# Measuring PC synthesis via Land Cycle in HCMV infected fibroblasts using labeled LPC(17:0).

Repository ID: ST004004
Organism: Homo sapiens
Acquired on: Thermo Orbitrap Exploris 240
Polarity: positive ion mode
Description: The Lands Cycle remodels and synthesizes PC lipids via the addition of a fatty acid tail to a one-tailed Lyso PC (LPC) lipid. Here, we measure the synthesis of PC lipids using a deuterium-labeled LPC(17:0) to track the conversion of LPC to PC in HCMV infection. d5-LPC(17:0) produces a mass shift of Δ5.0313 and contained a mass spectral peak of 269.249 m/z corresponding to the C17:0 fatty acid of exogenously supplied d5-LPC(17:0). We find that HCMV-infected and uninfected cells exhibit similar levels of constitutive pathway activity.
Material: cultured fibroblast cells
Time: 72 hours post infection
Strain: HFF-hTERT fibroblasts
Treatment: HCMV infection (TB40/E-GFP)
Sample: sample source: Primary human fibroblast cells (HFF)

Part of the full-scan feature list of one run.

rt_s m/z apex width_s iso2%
428 631.565 4.6e5 6 -
428 891.594 3.9e5 5 -
428 760.485 3.4e5 9 -
428 799.544 2.2e5 4 -
428 381.167 2.2e5 11 -
428 810.524 2.1e5 18 -
429 913.576 5.3e5 5 -
429 925.576 5.0e5 4 -
429 377.215 2.2e5 31 -
429 400.181 1.9e5 25 -
430 816.550 3.5e5 6 -
430 1357.832 3.1e5 3 -
430 394.347 2.6e5 11 -
430 882.620 2.0e5 7 -
430 568.363 1.6e5 21 -
430 542.426 1.2e5 9 -
431 796.574 5.5e5 6 -
431 812.519 4.8e5 5 -
431 849.541 3.5e5 11 -
431 756.541 3.0e5 9 -
431 839.512 2.8e5 8 -
431 509.504 1.7e5 4 -
431 550.353 1.5e5 11 -
432 743.606 7.6e5 7 -
432 441.225 5.5e5 26 -
432 748.485 5.4e5 5 -
432 858.620 4.9e5 4 -
432 658.525 4.6e5 3 -
432 853.569 4.4e5 9 -
432 554.550 3.9e5 3 -
432 880.602 3.5e5 4 -
432 502.352 2.7e5 7 -
432 497.383 2.4e5 4 -
432 771.512 2.0e5 8 -
432 866.531 1.4e5 6 -
432 750.504 1.3e5 6 -
432 784.574 7.7e5 6 -
432 967.632 5.2e5 6 -
432 563.503 4.5e5 9 -
432 962.676 4.3e5 6 -
